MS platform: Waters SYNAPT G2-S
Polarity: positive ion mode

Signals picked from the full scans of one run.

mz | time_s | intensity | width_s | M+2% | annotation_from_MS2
445.144 | 264 | 9.1e3 | 17 | - |
149.133 | 264 | 9.1e3 | 17 | - |
229.123 | 264 | 7.8e3 | 25 | - |
249.148 | 264 | 7.8e3 | 17 | - |
253.142 | 264 | 7.6e3 | 33 | - |
195.138 | 264 | 5.2e3 | 17 | - |
177.128 | 264 | 5.0e3 | 17 | - |
159.117 | 264 | 4.0e3 | 13 | - |
171.081 | 264 | 3.8e3 | 28 | - |
172.976 | 264 | 3.7e3 | 17 | - |
147.117 | 264 | 3.5e3 | 25 | - |
203.071 | 264 | 3.4e3 | 17 | - |
269.136 | 269 | 1.1e4 | 37 | - |
449.141 | 269 | 7.0e3 | 32 | - |
387.162 | 269 | 4.2e3 | 12 | - |
293.138 | 276 | 3.5e4 | 20 | - |
285.185 | 276 | 1.2e4 | 12 | - |
330.227 | 276 | 8.2e3 | 15 | - |
286.201 | 280 | 6.6e3 | 33 | - |
457.204 | 280 | 4.1e3 | 20 | - |
479.119 | 284 | 1.3e4 | 20 | - | C22H23O12+
328.212 | 284 | 7.6e3 | 16 | - |
165.091 | 284 | 3.3e3 | 21 | - |
247.097 | 289 | 8.2e3 | 13 | - |
167.071 | 289 | 7.8e3 | 32 | - |
121.066 | 289 | 6.9e3 | 21 | - |
330.228 | 292 | 7.3e4 | 12 | - |
303.087 | 297 | 4.2e5 | 12 | 2 |
501.100 | 297 | 8.9e4 | 12 | 4 |
267.120 | 297 | 3.1e4 | 12 | - |
325.068 | 297 | 2.1e4 | 15 | - |
177.055 | 297 | 1.3e4 | 12 | - |
449.178 | 297 | 1.3e4 | 12 | - |
153.019 | 297 | 1.2e4 | 23 | - |
517.069 | 297 | 8.8e3 | 23 | - |
461.107 | 297 | 8.8e3 | 32 | - |
532.029 | 297 | 7.3e3 | 23 | - |
179.035 | 297 | 5.2e3 | 20 | - |
443.097 | 297 | 4.5e3 | 23 | - |
203.107 | 297 | 4.4e3 | 15 | - |
199.021 | 297 | 4.2e3 | 15 | - |
209.117 | 297 | 3.7e3 | 12 | - |
180.103 | 300 | 9.1e3 | 20 | - |
305.186 | 300 | 6.7e3 | 36 | - |
473.239 | 309 | 1.1e4 | 12 | - |
452.191 | 309 | 7.0e3 | 23 | - |
429.173 | 312 | 3.6e3 | 16 | - |
299.201 | 312 | 3.2e3 | 21 | - |
286.201 | 317 | 7.6e5 | 16 | - |
227.128 | 317 | 2.6e4 | 25 | - |
249.110 | 317 | 6.5e3 | 25 | - |
407.166 | 317 | 5.3e3 | 16 | - |
363.105 | 320 | 9.3e4 | 12 | - |
497.141 | 320 | 2.0e4 | 23 | - |
281.117 | 320 | 1.6e4 | 15 | - |
199.022 | 320 | 8.6e3 | 12 | - |
133.066 | 320 | 5.2e3 | 20 | - |
263.107 | 320 | 4.5e3 | 15 | - |
223.095 | 320 | 4.3e3 | 16 | - |
330.228 | 325 | 1.2e5 | 23 | - |
463.157 | 325 | 7.5e4 | 12 | - | C21H28NaO10+
151.076 | 325 | 2.6e4 | 12 | - |
247.133 | 325 | 1.1e4 | 15 | - |
479.124 | 325 | 1.0e4 | 23 | - |
265.143 | 325 | 5.6e3 | 15 | - |
345.188 | 340 | 4.4e3 | 37 | - |
328.212 | 345 | 3.6e4 | 12 | - |
286.202 | 345 | 2.0e4 | 12 | - |
303.086 | 345 | 8.3e3 | 12 | - |
125.097 | 345 | 5.5e3 | 17 | - |
247.096 | 345 | 5.4e3 | 21 | - |
311.147 | 345 | 3.3e3 | 34 | - |
310.202 | 349 | 3.7e5 | 12 | - |
267.122 | 349 | 1.5e4 | 20 | - |
369.152 | 349 | 1.4e4 | 25 | - |
276.160 | 349 | 9.2e3 | 32 | - |
273.112 | 349 | 4.2e3 | 20 | - |
207.102 | 349 | 3.9e3 | 17 | - |
331.228 | 353 | 1.1e5 | 16 | - | C21H31O3+
565.262 | 353 | 7.7e4 | 16 | - | C27H42NaO11+
349.238 | 353 | 2.1e4 | 20 | - |
271.206 | 353 | 1.4e4 | 16 | - |
463.157 | 353 | 1.1e4 | 20 | - |
253.196 | 353 | 7.5e3 | 16 | - |
389.230 | 353 | 6.9e3 | 20 | - |
423.165 | 353 | 6.4e3 | 20 | - |
269.137 | 353 | 5.0e3 | 20 | - |
365.194 | 353 | 3.7e3 | 12 | - |
237.185 | 353 | 3.4e3 | 20 | - |
330.228 | 357 | 9.0e4 | 17 | - |
180.102 | 357 | 3.7e4 | 17 | - |
288.217 | 357 | 3.1e4 | 20 | - |
203.107 | 357 | 1.7e4 | 20 | - |
298.201 | 357 | 1.6e4 | 17 | - |
469.204 | 357 | 1.5e4 | 29 | - |
374.253 | 357 | 7.4e3 | 29 | - |
247.133 | 357 | 6.1e3 | 17 | - |
263.128 | 357 | 6.1e3 | 29 | - |
229.123 | 357 | 5.8e3 | 17 | - |
187.112 | 357 | 3.4e3 | 25 | - |
245.117 | 357 | 3.4e3 | 20 | - |
201.128 | 357 | 3.3e3 | 29 | - |
281.137 | 357 | 3.2e3 | 20 | - |
278.175 | 361 | 3.3e5 | 21 | - |
435.199 | 361 | 2.1e4 | 16 | - |
455.225 | 361 | 1.9e4 | 16 | - |
372.238 | 361 | 9.4e3 | 12 | - |
201.164 | 361 | 8.1e3 | 16 | - |
407.165 | 361 | 8.1e3 | 21 | - |
219.175 | 361 | 4.8e3 | 16 | - |
499.215 | 361 | 4.4e3 | 21 | - |
308.186 | 365 | 2.3e5 | 21 | - |
253.143 | 365 | 3.4e4 | 17 | - |
314.222 | 365 | 2.8e4 | 21 | - |
455.188 | 365 | 2.3e4 | 17 | - |
249.112 | 365 | 1.7e4 | 17 | - |
247.094 | 365 | 1.0e4 | 17 | - |
334.200 | 365 | 5.4e3 | 21 | - |
147.081 | 365 | 5.3e3 | 21 | - |
207.102 | 365 | 4.8e3 | 17 | - |
189.091 | 365 | 4.4e3 | 25 | - |
121.065 | 365 | 4.1e3 | 12 | - |
161.097 | 365 | 3.3e3 | 25 | - |
310.202 | 369 | 2.1e6 | 17 | - |
464.191 | 369 | 8.0e4 | 17 | - | C23H30NO9+
251.128 | 369 | 5.0e4 | 17 | - |
290.175 | 369 | 3.3e4 | 22 | - |
285.183 | 369 | 8.3e3 | 33 | - |
145.065 | 369 | 7.7e3 | 13 | - |
149.096 | 369 | 7.6e3 | 25 | - |
121.102 | 369 | 7.1e3 | 22 | - |
131.086 | 369 | 6.5e3 | 17 | - |
332.184 | 369 | 6.3e3 | 22 | - |
105.070 | 369 | 4.6e3 | 22 | - |
217.159 | 369 | 3.6e3 | 58 | - |
457.204 | 374 | 2.4e4 | 17 | - |
358.258 | 374 | 2.0e4 | 25 | - |
297.168 | 374 | 1.8e4 | 17 | - |
365.120 | 374 | 1.7e4 | 17 | - |
507.258 | 374 | 1.5e4 | 12 | - |
271.206 | 374 | 1.1e4 | 25 | - |
283.206 | 374 | 8.2e3 | 12 | - |
351.142 | 374 | 7.9e3 | 17 | - |
253.195 | 374 | 7.8e3 | 17 | - |
374.254 | 374 | 7.0e3 | 12 | - |
217.032 | 374 | 5.4e3 | 17 | - |
255.211 | 374 | 5.1e3 | 17 | - |
409.147 | 374 | 4.6e3 | 21 | - |
205.159 | 374 | 3.9e3 | 21 | - |
159.117 | 374 | 3.9e3 | 58 | - |
221.154 | 374 | 3.5e3 | 58 | - |
223.169 | 374 | 3.4e3 | 46 | - |
449.178 | 374 | 3.3e3 | 33 | - |
274.144 | 378 | 8.6e4 | 16 | - | C16H20NO3+
329.211 | 378 | 6.5e4 | 17 | - |
288.159 | 378 | 3.3e4 | 17 | - |
356.243 | 378 | 2.3e4 | 25 | - |
398.253 | 378 | 1.9e4 | 17 | - |
505.240 | 378 | 8.1e3 | 17 | - |
299.201 | 378 | 7.9e3 | 21 | - |
317.211 | 378 | 6.6e3 | 21 | - |
411.162 | 378 | 6.2e3 | 49 | - |
447.237 | 378 | 5.7e3 | 12 | - |
395.240 | 378 | 4.2e3 | 17 | - |
293.190 | 378 | 3.5e3 | 25 | - |
292.120 | 378 | 3.3e3 | 17 | - |
133.102 | 378 | 3.2e3 | 78 | - |
300.217 | 382 | 2.3e5 | 16 | - |
289.219 | 382 | 1.7e4 | 29 | - |
327.144 | 382 | 1.4e4 | 16 | - |
241.143 | 382 | 1.3e4 | 16 | - |
123.117 | 382 | 1.2e4 | 16 | - |
305.186 | 382 | 1.1e4 | 24 | - |
275.129 | 382 | 9.2e3 | 33 | - |
201.055 | 382 | 8.8e3 | 12 | - |
342.227 | 382 | 6.0e3 | 21 | - |
151.112 | 382 | 5.6e3 | 21 | - |
235.132 | 382 | 4.7e3 | 21 | - |
354.227 | 382 | 4.4e3 | 29 | - |
229.142 | 382 | 4.1e3 | 24 | - |
349.199 | 382 | 4.1e3 | 53 | - |
389.119 | 382 | 3.6e3 | 24 | - |
367.136 | 386 | 5.1e4 | 17 | - |
302.175 | 386 | 3.3e4 | 16 | - | C18H24NO3+
476.191 | 386 | 1.7e4 | 17 | - |
199.022 | 386 | 1.1e4 | 21 | - |
293.136 | 386 | 8.0e3 | 17 | - |
453.172 | 386 | 7.0e3 | 17 | - |
267.123 | 386 | 6.6e3 | 16 | - |
333.242 | 386 | 5.4e3 | 16 | - |
191.106 | 386 | 5.2e3 | 29 | - |
533.236 | 386 | 4.9e3 | 38 | - |
283.152 | 386 | 4.8e3 | 21 | - |
343.136 | 386 | 4.7e3 | 50 | - |
277.142 | 386 | 4.7e3 | 46 | - |
549.266 | 386 | 4.6e3 | 24 | - |
353.157 | 386 | 4.0e3 | 21 | - |
351.214 | 386 | 3.5e3 | 17 | - |
119.086 | 386 | 3.5e3 | 70 | - |
323.183 | 386 | 3.2e3 | 29 | - |
295.152 | 390 | 5.9e4 | 16 | - |
511.283 | 390 | 5.7e4 | 16 | - |
344.243 | 390 | 3.5e4 | 21 | - |
287.201 | 390 | 3.0e4 | 16 | - |
413.178 | 390 | 3.0e4 | 16 | - |
435.199 | 390 | 2.5e4 | 16 | - |
336.217 | 390 | 1.9e4 | 21 | - |
503.224 | 390 | 1.7e4 | 16 | - |
453.209 | 390 | 1.5e4 | 21 | - |
400.269 | 390 | 1.5e4 | 16 | - |
201.164 | 390 | 1.3e4 | 16 | - |
237.185 | 390 | 1.2e4 | 29 | - |
412.284 | 390 | 1.1e4 | 38 | - |
237.148 | 390 | 1.0e4 | 16 | - |
285.167 | 390 | 7.8e3 | 29 | - |
403.229 | 390 | 7.7e3 | 12 | - |
219.175 | 390 | 6.8e3 | 16 | - |
437.177 | 390 | 5.4e3 | 29 | - |
427.195 | 390 | 5.3e3 | 16 | - |
355.208 | 390 | 5.2e3 | 38 | - |
353.193 | 390 | 4.4e3 | 34 | - |
337.163 | 390 | 3.7e3 | 16 | - |
219.138 | 390 | 3.6e3 | 50 | - |
162.113 | 390 | 3.5e3 | 29 | - |
233.117 | 390 | 3.4e3 | 45 | - |
161.133 | 390 | 3.3e3 | 78 | - |
377.194 | 390 | 3.3e3 | 16 | - |
279.157 | 390 | 3.2e3 | 62 | - |
153.128 | 395 | 1.3e4 | 21 | - |
465.248 | 395 | 1.2e4 | 16 | - |
448.305 | 395 | 9.6e3 | 41 | - |
135.117 | 395 | 6.8e3 | 17 | - |
173.078 | 395 | 4.3e3 | 13 | - |
331.190 | 395 | 3.5e3 | 13 | - |
314.175 | 395 | 3.4e3 | 29 | - |
391.208 | 395 | 3.3e3 | 21 | - |
356.243 | 398 | 5.0e4 | 17 | - |
430.295 | 398 | 3.9e4 | 24 | - |
451.194 | 398 | 2.5e4 | 22 | - |
269.192 | 398 | 7.2e3 | 17 | - |
551.281 | 398 | 4.6e3 | 24 | - |
203.179 | 398 | 4.4e3 | 17 | - |
275.162 | 398 | 3.6e3 | 22 | - |
147.117 | 398 | 3.6e3 | 90 | - |
314.233 | 403 | 5.6e5 | 17 | - |
595.348 | 403 | 7.2e3 | 25 | - |
318.173 | 403 | 6.8e3 | 17 | - |
342.173 | 403 | 5.8e3 | 25 | - |
151.076 | 403 | 5.1e3 | 17 | - |
204.087 | 403 | 5.0e3 | 17 | - |
138.056 | 403 | 3.8e3 | 12 | - |
235.170 | 403 | 3.7e3 | 37 | - |
358.259 | 407 | 1.1e5 | 12 | - |
338.233 | 407 | 4.7e4 | 13 | - |
439.193 | 407 | 6.6e3 | 25 | - |
533.272 | 407 | 6.5e3 | 29 | - |
355.172 | 407 | 5.7e3 | 32 | - |
391.136 | 407 | 3.8e3 | 17 | - |
441.209 | 411 | 2.7e4 | 20 | - |
316.248 | 411 | 2.0e4 | 12 | - |
485.235 | 411 | 1.5e4 | 16 | - |
412.284 | 411 | 1.4e4 | 20 | - |
535.287 | 411 | 1.2e4 | 24 | - |
257.227 | 411 | 1.2e4 | 20 | - |
607.308 | 411 | 8.3e3 | 29 | - |
453.173 | 411 | 7.7e3 | 16 | - |
369.152 | 411 | 7.3e3 | 17 | - |
243.211 | 411 | 4.3e3 | 20 | - |
311.146 | 415 | 1.5e4 | 25 | - |
261.110 | 415 | 1.1e4 | 20 | - |
415.193 | 415 | 5.0e3 | 12 | - |
499.214 | 415 | 4.9e3 | 20 | - |
455.224 | 415 | 3.8e3 | 17 | - |
318.210 | 415 | 3.7e3 | 20 | - |
317.175 | 415 | 3.5e3 | 25 | - |
328.248 | 419 | 2.9e5 | 16 | - |
553.294 | 419 | 2.8e5 | 12 | - |
209.118 | 419 | 1.1e5 | 12 | - |
467.152 | 419 | 9.7e4 | 16 | - |
255.211 | 419 | 4.0e4 | 12 | - | C19H27+
251.128 | 419 | 1.3e4 | 20 | - |
273.221 | 419 | 1.1e4 | 12 | - |
443.231 | 419 | 7.6e3 | 32 | - |
409.149 | 419 | 6.7e3 | 20 | - |
347.184 | 419 | 6.1e3 | 16 | - |
265.178 | 419 | 5.9e3 | 24 | - |
189.164 | 419 | 4.9e3 | 37 | - |
393.152 | 419 | 4.8e3 | 12 | - |
479.224 | 419 | 3.8e3 | 20 | - |
340.248 | 423 | 1.8e4 | 12 | - |
589.297 | 423 | 1.4e4 | 17 | - |
549.305 | 423 | 5.0e3 | 34 | - |
437.214 | 423 | 4.9e3 | 58 | - |
344.189 | 423 | 4.3e3 | 20 | - |
511.250 | 423 | 4.0e3 | 20 | - |
353.248 | 423 | 3.9e3 | 20 | - |
377.229 | 423 | 3.7e3 | 20 | - |
513.228 | 423 | 3.3e3 | 12 | - |
414.300 | 427 | 3.3e5 | 17 | - |
472.303 | 427 | 1.1e5 | 29 | - |
325.162 | 427 | 2.7e4 | 13 | - |
339.268 | 427 | 1.3e4 | 22 | - |
384.274 | 427 | 9.2e3 | 13 | - |
631.345 | 427 | 5.7e3 | 17 | - |
163.149 | 427 | 3.6e3 | 17 | - |
470.287 | 432 | 8.5e5 | 22 | - | C26H41NNaO5+
355.263 | 432 | 1.5e5 | 17 | - | C24H35O2+
555.309 | 432 | 9.8e4 | 17 | 8 |
309.258 | 432 | 9.0e4 | 20 | - |
373.274 | 432 | 5.0e4 | 17 | - |
337.253 | 432 | 3.7e4 | 22 | - |
412.284 | 432 | 2.2e4 | 17 | - |
145.102 | 432 | 7.0e3 | 17 | - |
513.267 | 432 | 6.6e3 | 17 | - |
199.149 | 432 | 5.0e3 | 41 | - |
128.063 | 432 | 4.2e3 | 17 | - |
213.164 | 432 | 3.3e3 | 25 | - |
215.179 | 432 | 3.3e3 | 29 | - |
342.264 | 435 | 2.3e4 | 17 | - |
446.289 | 435 | 4.9e3 | 29 | - |
533.310 | 435 | 4.2e3 | 17 | - |
455.224 | 435 | 4.0e3 | 17 | - |
591.313 | 440 | 3.4e4 | 20 | - |
271.188 | 440 | 7.8e3 | 12 | - |
515.299 | 440 | 4.7e3 | 33 | - |
203.180 | 440 | 3.4e3 | 15 | - |
288.290 | 444 | 1.8e5 | 12 | - |
416.315 | 444 | 9.7e4 | 12 | - | C26H42NO3+
357.279 | 444 | 4.0e4 | 24 | - | C24H37O2+
359.183 | 444 | 5.1e3 | 28 | - |
419.203 | 444 | 4.0e3 | 17 | - |
139.989 | 447 | 3.3e3 | 125 | - |
449.251 | 452 | 4.7e3 | 20 | - |
251.128 | 455 | 6.9e3 | 20 | - |
317.175 | 455 | 6.6e3 | 32 | - |
413.266 | 464 | 4.2e3 | 16 | - |
316.321 | 468 | 6.0e4 | 12 | - |
338.303 | 468 | 3.2e3 | 15 | - |
337.104 | 480 | 1.1e4 | 13 | - |
253.142 | 480 | 5.0e3 | 24 | - |
359.241 | 488 | 2.6e4 | 13 | - |
332.331 | 488 | 3.9e3 | 13 | - |
241.178 | 491 | 1.1e4 | 24 | - |
365.136 | 516 | 9.1e4 | 16 | - |
381.110 | 516 | 4.4e3 | 32 | - |
335.219 | 516 | 3.2e3 | 16 | - |
335.125 | 519 | 1.8e5 | 12 | - |
351.099 | 519 | 4.1e4 | 12 | - |
313.235 | 519 | 1.2e4 | 20 | - |
399.249 | 519 | 5.3e3 | 28 | - |
269.209 | 519 | 4.5e3 | 17 | - |
623.378 | 519 | 4.4e3 | 28 | - |
149.024 | 519 | 4.1e3 | 12 | - |
301.141 | 524 | 3.0e4 | 20 | - |
727.432 | 524 | 1.5e4 | 15 | - |
536.644 | 524 | 9.4e3 | 15 | - |
705.419 | 524 | 8.6e3 | 12 | - |
551.655 | 524 | 4.7e3 | 15 | - |
661.393 | 528 | 2.1e4 | 17 | - |
617.367 | 528 | 1.4e4 | 17 | - |
683.406 | 528 | 1.2e4 | 12 | - |
637.403 | 528 | 7.9e3 | 25 | - |
669.380 | 528 | 5.9e3 | 20 | - |
595.354 | 528 | 5.8e3 | 12 | - |
529.315 | 531 | 1.4e4 | 15 | - |
507.301 | 531 | 8.6e3 | 20 | - |
573.843 | 531 | 6.3e3 | 15 | - |
771.485 | 536 | 4.0e4 | 17 | - |
727.459 | 536 | 1.6e4 | 13 | - |
441.263 | 536 | 1.4e4 | 17 | - |
639.406 | 540 | 4.8e4 | 17 | - |
683.432 | 540 | 2.8e4 | 17 | - |
283.224 | 540 | 2.1e4 | 17 | - |
327.250 | 540 | 1.1e4 | 17 | - |
551.355 | 540 | 9.4e3 | 17 | - |
228.232 | 540 | 3.9e3 | 17 | - |
331.224 | 544 | 4.8e3 | 17 | - |
375.251 | 544 | 4.2e3 | 17 | - |
309.203 | 548 | 1.9e4 | 17 | - |
363.250 | 548 | 3.6e3 | 17 | - |
297.240 | 553 | 2.4e4 | 20 | - |
561.396 | 556 | 4.1e3 | 25 | - |
184.889 | 556 | 3.2e3 | 87 | - |
341.266 | 560 | 2.8e4 | 15 | - |
385.292 | 560 | 1.3e4 | 15 | - |
429.318 | 560 | 4.7e3 | 15 | - |
311.256 | 568 | 6.2e4 | 16 | - |
355.282 | 573 | 1.9e4 | 21 | - |
256.264 | 573 | 5.4e3 | 16 | - |
399.308 | 576 | 8.3e3 | 16 | - |
443.334 | 576 | 5.8e3 | 16 | - |
170.097 | 576 | 5.5e3 | 253 | - |
144.102 | 576 | 5.3e3 | 76 | - | C7H14NO2+
325.272 | 588 | 6.0e3 | 20 | - |
369.297 | 596 | 7.2e3 | 16 | - |
413.324 | 596 | 3.2e3 | 21 | - |
311.127 | 600 | 3.3e3 | 13 | - |
550.628 | 604 | 5.6e3 | 16 | - |
413.266 | 636 | 7.7e3 | 15 | - |
393.298 | 640 | 1.0e4 | 16 | - |
226.952 | 659 | 4.1e3 | 171 | - |
610.184 | 747 | 6.8e3 | 15 | 48 |
215.126 | 747 | 3.7e3 | 250 | - |
173.079 | 786 | 1.2e4 | 246 | - |
685.435 | 786 | 6.4e3 | 16 | 10 |
124.088 | 789 | 9.6e3 | 246 | - |
217.105 | 789 | 6.5e3 | 250 | - |
229.141 | 789 | 5.1e3 | 258 | - |
216.923 | 794 | 4.6e3 | 20 | - |
230.141 | 798 | 4.0e3 | 25 | - |
113.964 | 822 | 1.6e4 | 31 | - |
141.959 | 822 | 3.7e3 | 28 | - |
137.988 | 826 | 1.2e4 | 31 | - |
190.934 | 826 | 5.5e3 | 36 | - |
